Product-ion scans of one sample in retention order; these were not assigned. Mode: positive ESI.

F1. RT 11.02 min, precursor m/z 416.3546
416.3515   999, 414.3369   134, 398.3350   12, 397.3441   14, 379.3299   11, 257.2173   9, 99.0984   6, 98.0921   84

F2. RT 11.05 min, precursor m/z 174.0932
131.0805   264, 128.0607   435, 116.0551   164, 106.0665   164, 105.0665   342, 101.0348   257, 96.9525   78, 96.0440   999, 92.0199   214

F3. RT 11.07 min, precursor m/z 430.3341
430.3314   999, 428.3153   55, 414.3310   51, 413.3271   230, 412.3217   78, 398.3036   88, 396.3229   145, 385.3311   127, 384.3207   46, 370.3087   114, 368.3281   70, 357.3330   50, 342.2950   77, 340.2665   108, 328.2975   88, 326.2809   75, 315.2890   53, 314.2822   91, 312.2666   62, 274.1049   43, 150.1274   42, 98.0932   106

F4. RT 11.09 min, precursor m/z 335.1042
335.1054   999, 333.2566   56, 333.1295   65, 318.1181   100, 317.0978   102, 316.1449   141, 304.1068   40, 302.0684   75, 294.1158   49, 284.0596   47, 273.1281   38, 271.0718   63, 257.0397   45, 156.0991   37, 143.9866   42, 123.0739   37, 120.0397   90, 114.0245   46, 111.0438   52, 106.0617   54, 105.0770   39, 103.0696   39

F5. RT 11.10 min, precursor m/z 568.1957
568.1929   339, 566.1948   298, 552.1868   204, 551.1766   202, 550.1697   314, 500.1259   211, 437.1264   190, 422.0972   174, 387.1125   525, 369.1136   394, 368.1163   204, 363.1627   186, 362.1361   234, 361.1398   655, 344.1301   296, 343.1270   999, 333.1422   174, 327.1295   234, 325.1189   715, 282.1189   202, 267.1569   172, 162.0541   188

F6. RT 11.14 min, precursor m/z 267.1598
267.1573   999, 265.1267   102, 252.0677   73, 249.1231   109, 178.0347   16, 148.1896   30, 148.0556   142, 138.0090   257, 135.0897   102, 130.0926   73, 121.0675   122, 120.0387   115, 117.0590   162, 111.0544   112, 108.0624   175, 107.0835   165, 105.0640   82, 103.0450   115, 68.0208   59

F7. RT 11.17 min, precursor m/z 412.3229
412.3199   999, 410.3002   7, 397.2984   8, 396.2961   9, 381.2953   5, 380.2918   26, 133.1010   8, 98.0927   106

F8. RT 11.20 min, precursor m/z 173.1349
128.0630   364, 112.0186   999, 106.0683   562, 101.9878   125, 101.9382   114

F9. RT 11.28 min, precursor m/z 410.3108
408.2845   213, 396.2829   120, 395.2950   57, 394.2810   180, 392.2819   100, 380.2723   106, 377.1275   57, 375.1287   58, 374.1474   71, 363.1401   98, 353.2660   103, 351.2584   65, 312.1268   108, 309.0901   56, 277.1298   69, 259.1011   56, 126.1303   56, 107.0855   61, 105.0305   100, 103.0521   81, 98.0921   999, 95.0802   73

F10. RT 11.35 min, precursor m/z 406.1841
404.1638   59, 390.1417   43, 387.1601   65, 373.0986   47, 328.1614   70, 322.1459   45, 301.1390   194, 300.8474   43, 300.1313   999, 285.1165   47, 283.1269   119, 282.1209   504, 158.0639   53, 130.0629   123, 120.0733   95, 107.0491   539, 105.0647   46

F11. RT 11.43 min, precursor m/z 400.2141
398.3260   408, 383.2184   183, 383.1048   243, 382.1815   479, 381.1823   183, 370.1633   306, 364.1819   373, 354.1299   320, 328.1727   194, 310.1371   215, 307.1082   204, 306.0853   186, 298.1015   253, 292.1766   183, 282.1514   999, 265.0539   281, 263.0896   236, 156.0620   232, 130.0330   194, 120.0777   486, 116.0412   197, 103.0585   183

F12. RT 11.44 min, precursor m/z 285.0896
269.1013   55, 268.0751   201, 267.0764   999, 266.1274   44, 183.0929   52, 120.0396   45, 115.0530   55

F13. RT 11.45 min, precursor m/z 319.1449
319.1425   191, 317.1260   40, 303.1451   60, 301.1218   100, 283.1597   57, 275.0860   517, 274.1428   168, 273.1327   999, 271.0936   45, 257.0655   61, 255.1148   44, 132.0687   47, 129.9932   136, 120.0785   136, 119.0456   51, 111.9863   114, 106.0531   46, 105.0438   244, 103.0540   78

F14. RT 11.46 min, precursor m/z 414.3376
414.3348   999, 412.3188   443, 98.0933   111

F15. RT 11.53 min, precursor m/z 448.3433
448.3397   999, 446.3203   103, 431.3367   25, 430.3365   66, 429.1523   6, 428.3155   8, 416.3133   21, 412.2037   7, 412.1098   7, 388.2868   8, 318.0854   6, 290.1082   7, 287.0786   6, 283.1779   6, 270.1805   7, 256.0661   7, 150.1257   29, 138.1237   6, 114.0932   8, 98.0976   7, 97.0734   6, 94.0624   10

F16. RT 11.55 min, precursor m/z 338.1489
338.1448   147, 336.0605   47, 321.1702   95, 321.0716   60, 320.1220   58, 304.0959   43, 294.1229   62, 289.0883   44, 265.0764   45, 262.1473   59, 261.1599   999, 248.1025   46, 174.0561   43, 146.0519   65, 132.0398   121, 130.0703   82, 120.0750   501, 113.0475   96, 105.0740   68, 104.0500   62, 103.0520   107, 91.0487   345

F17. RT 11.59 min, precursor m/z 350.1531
334.0873   73, 333.1462   278, 332.1377   999, 308.0975   57, 307.1263   448, 306.1107   109, 304.1395   253, 288.1195   54, 285.1090   55, 281.0874   55, 277.1281   74, 276.1135   60, 260.1312   74, 259.2033   54, 258.0887   54, 130.0618   69, 120.0738   106, 115.0677   64, 114.0377   78, 105.0577   194, 103.0473   68, 101.0555   62

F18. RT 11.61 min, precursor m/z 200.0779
128.0551   65, 127.0455   82, 126.0350   999, 113.0302   82, 112.0170   148, 109.1203   50, 105.0591   41, 103.0517   43, 99.0298   57, 98.0081   43, 97.0046   121, 93.0520   41, 91.0508   47

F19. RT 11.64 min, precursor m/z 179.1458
145.0365   247, 133.0753   316, 121.0587   740, 120.0628   145, 115.0486   285, 110.0584   247, 107.0472   234, 104.0531   316, 103.0486   487, 102.9937   152, 102.0397   303, 94.0569   291, 93.0666   259, 91.0496   999, 90.9767   107, 62.9403   57

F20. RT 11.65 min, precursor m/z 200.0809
147.0201   74, 146.0799   94, 145.0615   77, 129.0585   77, 128.0582   109, 126.0359   999, 114.0171   68, 112.0185   251, 107.0549   83, 106.0767   63, 104.1234   85, 104.0466   138, 99.0269   177, 97.0070   85, 96.0841   87, 91.0491   116, 73.9014   48

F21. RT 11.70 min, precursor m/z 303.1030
285.1754   67, 285.1009   104, 276.1173   58, 275.1111   57, 268.0849   82, 258.0957   132, 257.1006   999, 146.0369   55, 140.0365   52, 136.0720   139, 125.0849   52, 123.0383   78, 120.0750   56, 119.0509   151, 117.0495   105, 113.0921   70, 112.0373   340, 107.0798   49, 106.0918   69, 100.0736   52, 94.0288   103, 91.0480   318

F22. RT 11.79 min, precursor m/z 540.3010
540.2943   999, 538.2762   86, 537.2974   41, 522.1737   47, 521.1743   65, 511.2195   45, 496.1650   42, 485.1521   40, 452.1918   40, 445.2437   50, 403.1514   49, 391.1452   45, 332.1315   62, 329.1247   52, 323.1276   61, 321.0839   51, 309.1405   54, 297.1633   65, 275.1383   57, 268.0937   52, 267.1356   50, 130.0485   43

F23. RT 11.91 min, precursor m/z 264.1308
262.1249   364, 205.0759   364, 196.0637   999, 180.0474   220, 179.0364   432, 164.0120   686, 148.0649   770, 140.0074   347, 130.0693   491, 125.0168   373, 123.0649   508, 122.0850   262, 121.0582   686, 117.1566   144, 117.0458   296, 115.0460   356, 108.0347   330, 107.0601   669, 105.0607   652, 99.0530   407, 95.0808   483, 89.0275   313

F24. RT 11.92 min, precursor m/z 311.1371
309.1664   999, 291.0860   296, 277.2150   198, 277.0849   220, 275.1929   500, 270.0891   252, 269.0959   236, 265.0854   192, 260.1177   263, 205.1167   241, 170.0037   192, 134.0601   220, 133.0709   269, 121.0526   445, 118.0618   582, 116.0662   247, 112.0339   263, 107.0839   516, 106.0909   214, 105.0629   236, 98.0085   192, 91.0570   198

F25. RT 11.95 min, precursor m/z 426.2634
424.2654   182, 410.2991   142, 410.1089   227, 409.2111   182, 409.1237   167, 392.2520   202, 391.2287   999, 390.2149   162, 389.1296   220, 380.1475   142, 369.1351   205, 355.2667   150, 354.2444   172, 350.1170   135, 347.2039   165, 327.2633   140, 269.0962   355, 263.0627   137, 132.0427   145, 125.0959   167, 100.0706   137, 98.0935   272

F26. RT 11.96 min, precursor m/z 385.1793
385.1801   999, 383.1780   225, 369.2449   154, 369.1143   134, 366.1601   288, 341.1411   154, 338.1206   154, 315.2360   488, 313.0687   163, 309.0811   234, 308.9666   168, 297.2152   183, 285.2204   166, 274.0514   140, 267.2096   134, 133.0748   131, 119.0880   143, 111.0750   151, 110.0717   137, 105.0689   297, 103.0492   151, 101.0499   146

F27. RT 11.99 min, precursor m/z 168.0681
155.9497   63, 150.0558   121, 142.0401   61, 140.0722   75, 135.0242   55, 127.0486   84, 126.0558   561, 122.0587   999, 121.9492   46, 120.0439   160, 111.0269   184, 108.0716   77, 100.0719   55, 97.0479   145, 96.0402   544, 94.0604   102, 92.0450   92, 91.0470   94

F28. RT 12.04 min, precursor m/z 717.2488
701.2329   103, 700.2317   386, 699.2290   999, 582.1714   118, 564.1601   112, 521.1743   145, 520.1680   447, 476.1756   216, 458.1718   103, 403.1107   138, 385.1036   141, 359.1223   174, 341.1136   366, 333.1418   114, 323.1002   164, 315.1360   197, 299.1046   145, 297.1209   303, 295.1360   186, 281.0876   169, 162.0565   186, 136.0784   109

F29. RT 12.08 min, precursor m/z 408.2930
408.2897   999, 406.2705   81, 393.2695   41, 393.0849   11, 392.2540   50, 392.1160   10, 391.2217   8, 389.2603   13, 379.2628   8, 378.2417   15, 373.1715   8, 371.2582   27, 364.2251   10, 353.2475   34, 336.2406   8, 332.1829   7, 302.1527   11, 293.2103   9, 280.0782   10, 136.0739   21, 122.0694   11, 107.0910   8

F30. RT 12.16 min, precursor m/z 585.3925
583.2251   849, 570.1597   999, 568.2250   758, 567.1805   683, 566.2298   566, 547.2684   458, 527.3969   708, 506.2379   491, 453.1537   466, 448.1539   549, 422.1215   458, 396.3339   475, 377.0941   500, 369.1122   475, 348.1402   658, 344.0483   483, 329.1024   558, 313.0530   524, 302.1021   783, 294.1142   583, 119.0400   491, 103.0502   516

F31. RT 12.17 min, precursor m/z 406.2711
392.2494   537, 391.1032   500, 387.1303   518, 386.1746   612, 371.2597   622, 362.1401   631, 355.1571   490, 354.2502   829, 353.2448   782, 351.2245   999, 341.1472   641, 297.1166   462, 288.0870   490, 259.2072   471, 222.8330   462, 140.0237   481, 133.1023   923, 130.0603   565, 107.0541   754, 105.0304   509, 103.0519   744, 91.0488   904

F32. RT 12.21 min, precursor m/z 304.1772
302.1015   413, 289.0818   273, 288.1780   393, 285.1479   266, 267.1627   280, 264.1600   320, 258.0754   300, 162.0638   306, 142.0935   286, 140.0512   273, 128.0452   286, 124.0732   999, 120.0923   346, 116.0365   966, 113.0656   286, 112.0723   599, 107.0416   286, 103.0475   260, 100.0344   353, 98.0190   300, 96.0785   273, 92.0556   313

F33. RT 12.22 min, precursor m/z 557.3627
557.3608   999, 555.2442   106, 542.1756   58, 466.1799   57, 410.2056   57, 409.3001   57, 389.1438   60, 387.1044   58, 377.1260   66, 366.1858   57, 344.1468   74, 329.1658   64, 325.0972   83, 324.1006   73, 302.1631   62, 301.6960   60, 300.1123   73, 292.1289   70, 268.0814   109, 152.0653   78, 134.0569   82, 120.0407   64

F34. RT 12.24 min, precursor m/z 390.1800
388.2514   80, 374.1125   77, 372.2219   79, 356.2716   147, 355.2634   680, 353.2490   102, 332.9890   66, 330.0821   90, 329.1261   97, 317.2027   94, 312.1189   98, 296.1313   154, 285.1402   236, 284.1353   999, 254.1145   77, 149.0673   71, 133.1048   87, 130.0621   342, 107.0465   124, 103.0623   113, 100.0832   74, 95.0794   114

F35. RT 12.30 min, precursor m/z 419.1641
419.1579   999, 417.3828   59, 400.0807   26, 399.1949   27, 386.0822   20, 385.2271   41, 381.6850   18, 381.1782   18, 365.1313   19, 349.2169   75, 343.0878   21, 340.1301   18, 333.1747   19, 328.1069   29, 327.2173   18, 305.2003   20, 286.1427   27, 274.1997   20, 256.0702   28, 144.0784   18, 100.0716   17, 95.0473   18

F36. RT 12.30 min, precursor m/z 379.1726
379.1713   999, 377.1969   576, 365.1385   261, 364.0984   261, 363.1844   304, 362.1793   386, 361.1245   602, 360.1751   299, 346.0963   261, 345.1700   310, 335.0556   440, 333.1133   521, 328.2250   261, 305.1494   277, 302.1316   516, 290.1039   554, 285.1240   266, 160.1010   261, 144.0719   293, 120.0432   662, 105.0627   652, 95.0773   282

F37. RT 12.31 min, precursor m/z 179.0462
165.0231   203, 151.0144   259, 138.0395   300, 135.0895   265, 133.0093   272, 121.0654   636, 120.0173   342, 118.9602   161, 109.0054   566, 107.0484   286, 105.0643   370, 103.0523   224, 94.0414   300, 92.0533   999, 91.0512   552

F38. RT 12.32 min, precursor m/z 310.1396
308.1290   102, 295.1762   88, 293.2032   140, 291.1367   191, 275.1626   96, 262.1679   77, 258.0664   81, 257.1754   94, 151.0441   216, 140.0326   303, 130.0658   98, 126.0538   169, 125.0668   100, 122.0236   153, 116.0276   79, 115.0629   134, 113.0437   313, 112.0384   999, 105.0671   228, 97.0570   88, 95.0146   75, 94.0226   159

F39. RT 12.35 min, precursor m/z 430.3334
430.3288   999, 428.7775   8, 428.3248   170, 413.3178   13, 412.3122   61, 410.2963   11, 398.3063   19, 396.0959   7, 394.3007   14, 384.2807   15, 381.2783   10, 380.2947   18, 338.0897   7, 150.1262   23, 133.0984   7, 114.0881   18, 108.0824   17, 98.0917   15

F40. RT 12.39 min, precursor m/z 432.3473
432.3433   999, 430.3315   595, 414.3311   57, 412.3243   27, 400.3213   27, 114.0893   33, 98.0919   32

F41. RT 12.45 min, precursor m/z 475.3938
475.3874   999, 473.1957   47, 459.1064   37, 458.1715   32, 457.1486   34, 456.1715   63, 441.4087   37, 440.3188   47, 440.1940   55, 417.2508   34, 352.0967   33, 343.1751   33, 327.1161   35, 314.1158   32, 296.1220   37, 292.0491   51, 287.1097   31, 285.1180   34, 283.1124   42, 279.1639   33, 267.0859   41, 91.0502   52

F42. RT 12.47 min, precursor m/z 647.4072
647.4024   999, 645.2544   15, 644.3916   12, 632.2751   15, 630.3722   17, 629.4193   17, 614.2374   15, 466.1587   17, 463.1907   13, 435.1212   15, 419.2208   13, 393.1683   12, 339.1899   12, 333.1118   17, 332.1161   14, 331.0620   13, 330.1392   13, 325.1837   14, 323.1775   17, 322.1952   12, 290.1163   13, 278.1099   14

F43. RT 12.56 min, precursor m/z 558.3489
558.3552   505, 556.2809   330, 542.1422   230, 541.3217   368, 540.2545   181, 523.4405   178, 523.3002   999, 515.1555   184, 497.2767   195, 436.2651   172, 428.1602   207, 408.1727   169, 391.2325   270, 347.2108   253, 341.1530   221, 303.1852   396, 302.1768   215, 297.1215   169, 291.1836   190, 259.1585   342, 121.0619   221, 111.0424   270

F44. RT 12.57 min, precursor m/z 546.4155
546.4090   999, 544.3894   112, 544.2022   56, 531.1691   56, 529.2625   51, 522.2791   44, 412.1435   49, 407.1052   39, 400.1852   41, 363.1363   33, 353.2419   36, 333.0648   40, 325.1101   40, 299.1126   40, 287.1352   35, 284.1074   40, 283.1063   40, 282.1016   78, 279.2300   33, 130.0584   60, 129.0671   43, 98.0852   39

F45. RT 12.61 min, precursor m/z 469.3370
467.2174   273, 451.3214   411, 451.2031   217, 450.1694   240, 435.3079   230, 423.3248   953, 405.3152   437, 393.3122   399, 367.1644   240, 347.1252   999, 330.1023   319, 313.1181   301, 301.1197   335, 299.0694   222, 285.2169   248, 273.2104   271, 272.1527   235, 133.1003   238, 119.0839   799, 108.0390   230, 107.0848   279, 105.0664   432

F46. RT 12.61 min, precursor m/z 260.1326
258.1207   581, 242.1070   434, 157.0649   449, 147.1209   372, 146.0274   349, 132.0505   325, 131.0779   395, 129.0687   945, 128.0609   960, 126.0353   503, 125.0358   325, 122.0716   372, 120.0416   999, 119.0717   333, 118.0581   658, 117.0590   875, 115.0521   960, 113.0493   294, 105.0366   666, 104.0513   991, 103.0510   604, 91.0483   929

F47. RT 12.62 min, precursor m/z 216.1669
156.0518   111, 132.0758   186, 131.0385   78, 128.0579   264, 120.0434   999, 118.1599   67, 117.0689   48, 116.0398   63, 115.0443   152, 110.0947   126, 109.0728   171, 105.0319   271, 97.0921   178, 92.0584   175

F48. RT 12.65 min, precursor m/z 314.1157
312.1299   587, 301.9021   412, 300.0912   484, 299.1624   536, 298.0738   886, 297.2492   453, 295.1020   639, 294.1135   999, 282.0959   433, 279.1755   566, 277.2224   917, 268.1151   546, 263.1440   783, 173.0102   422, 145.0167   402, 132.0416   464, 115.0526   474, 112.0358   412, 111.0211   443, 105.0884   443, 99.0137   494, 95.0558   433

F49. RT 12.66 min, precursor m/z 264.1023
264.1040   999, 262.1688   86, 256.1378   129, 245.0753   76, 194.0923   99, 159.0702   86, 154.0685   109, 146.0503   81, 145.0834   119, 143.0682   106, 137.0723   106, 134.0554   106, 126.0354   303, 125.0570   109, 117.0542   89, 113.0175   101, 110.0590   99, 109.0014   71, 107.0428   218, 104.0564   129, 99.0205   126, 95.0847   111

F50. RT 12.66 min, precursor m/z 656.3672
653.2361   447, 637.2042   999, 518.1805   629, 488.1703   459, 477.1237   429, 444.1289   435, 430.3139   535, 428.3187   506, 372.1350   429, 365.1883   470, 359.1547   494, 353.2173   570, 351.2161   488, 349.1979   447, 343.1205   535, 329.1508   423, 310.1347   547, 301.1266   494, 292.0733   417, 282.1573   482, 272.0898   417, 136.0556   935

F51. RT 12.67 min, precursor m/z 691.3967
689.1637   717, 572.1561   500, 557.1533   523, 488.1357   709, 464.2384   588, 442.0849   523, 413.1326   500, 371.1149   523, 367.2162   999, 353.2344   661, 350.1949   693, 349.1825   717, 347.1750   636, 341.1840   500, 336.1855   500, 335.0976   500, 332.1393   548, 324.0764   596, 305.2250   507, 301.1292   523, 299.1663   515, 288.0743   628

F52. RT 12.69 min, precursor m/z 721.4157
721.4110   999, 719.3620   92, 583.1492   75, 488.1707   48, 487.1826   45, 475.2634   50, 467.1035   43, 465.1444   44, 456.1346   44, 416.1717   55, 393.1892   56, 389.1195   64, 385.1141   46, 367.2085   67, 360.1414   61, 317.2159   45, 303.1270   44, 299.0966   94, 283.0880   45, 279.1135   48, 135.1094   52, 117.0594   50

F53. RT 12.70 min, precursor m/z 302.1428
286.1013   66, 285.1275   193, 284.1273   999, 267.1230   120, 266.1149   333, 129.0672   46, 119.0889   57, 115.0539   149

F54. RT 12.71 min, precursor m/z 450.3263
448.3144   999, 448.1276   388, 447.3363   235, 434.1335   403, 433.1740   223, 432.3090   787, 430.1831   501, 416.1366   302, 415.2990   509, 414.3008   701, 412.2944   223, 396.2928   392, 376.2039   212, 372.1280   247, 357.1269   302, 353.2661   259, 335.2332   380, 299.1295   212, 293.0652   215, 269.0788   219, 136.0643   251, 117.0762   223

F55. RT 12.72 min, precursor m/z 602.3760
600.4327   374, 587.3290   291, 586.2224   199, 585.3390   306, 568.3445   310, 567.3342   999, 450.0874   230, 407.1649   267, 405.2522   193, 379.1606   199, 360.1420   610, 358.1393   190, 357.1026   208, 354.1299   224, 347.2130   352, 343.1123   199, 327.1438   190, 318.1055   187, 296.1211   211, 295.1051   227, 270.1164   310, 268.0967   245

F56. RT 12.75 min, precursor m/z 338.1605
321.1753   245, 321.0854   192, 320.0939   141, 319.2810   168, 319.1713   197, 302.1794   130, 292.1222   130, 291.1692   125, 290.1768   253, 272.1568   690, 124.0735   999, 123.0608   128, 121.0827   266, 120.0809   877, 113.0571   333, 108.0557   133, 107.1045   125, 103.0510   245, 100.0273   136, 99.0806   120, 92.0744   120, 91.0485   240

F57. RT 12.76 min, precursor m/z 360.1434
360.1453   999, 358.1888   318, 344.1542   143, 341.0840   100, 331.0874   182, 327.2126   250, 325.1906   328, 316.1483   110, 314.1073   111, 312.1743   98, 309.2166   114, 307.1913   168, 301.0873   119, 296.1589   87, 291.1960   794, 289.1953   120, 273.1699   100, 144.0409   207, 130.0688   91, 117.0665   116, 109.1005   149, 105.0694   269

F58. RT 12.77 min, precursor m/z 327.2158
325.1705   164, 311.1384   704, 309.2211   166, 308.0968   196, 307.1826   336, 294.0742   228, 292.0881   207, 291.2066   999, 291.0041   140, 290.1693   321, 289.1764   412, 283.1335   231, 282.1231   254, 278.1722   146, 277.2116   149, 118.0709   158, 117.0667   327, 109.0784   140, 108.0631   137, 107.0669   146, 105.0648   158, 104.0489   161

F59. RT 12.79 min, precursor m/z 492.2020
490.3391   434, 490.1967   326, 475.1537   307, 474.1905   310, 472.1707   290, 455.1340   263, 414.1576   279, 362.0999   259, 358.1564   310, 341.1401   426, 340.1451   350, 315.2281   279, 312.1412   283, 311.1243   780, 286.1386   279, 281.1550   310, 281.0695   430, 280.1161   302, 137.0558   999, 123.0321   366, 121.0689   625, 120.0776   514

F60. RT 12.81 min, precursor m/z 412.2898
410.2862   999, 396.0639   312, 395.1114   250, 394.1851   261, 378.9419   301, 378.1286   267, 375.2953   289, 371.1311   443, 352.1013   284, 341.2570   250, 306.1654   267, 301.1229   335, 297.2364   261, 296.1024   272, 294.1173   272, 282.0680   255, 271.1578   306, 252.1189   505, 175.0865   295, 157.0650   250, 109.0840   272, 98.0903   358

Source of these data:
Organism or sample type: Streptomyces
Mass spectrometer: GCT
Study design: Streptomyces isolates were obtained from marine sponges around an island and profiled by mass spectrometry. The runs are four different isolates without replicates or a designed comparison.
Material: bacterial culture isolated from marine sponge
Setting: marine sponge-associated
Data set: Streptomyces from around Sabang island
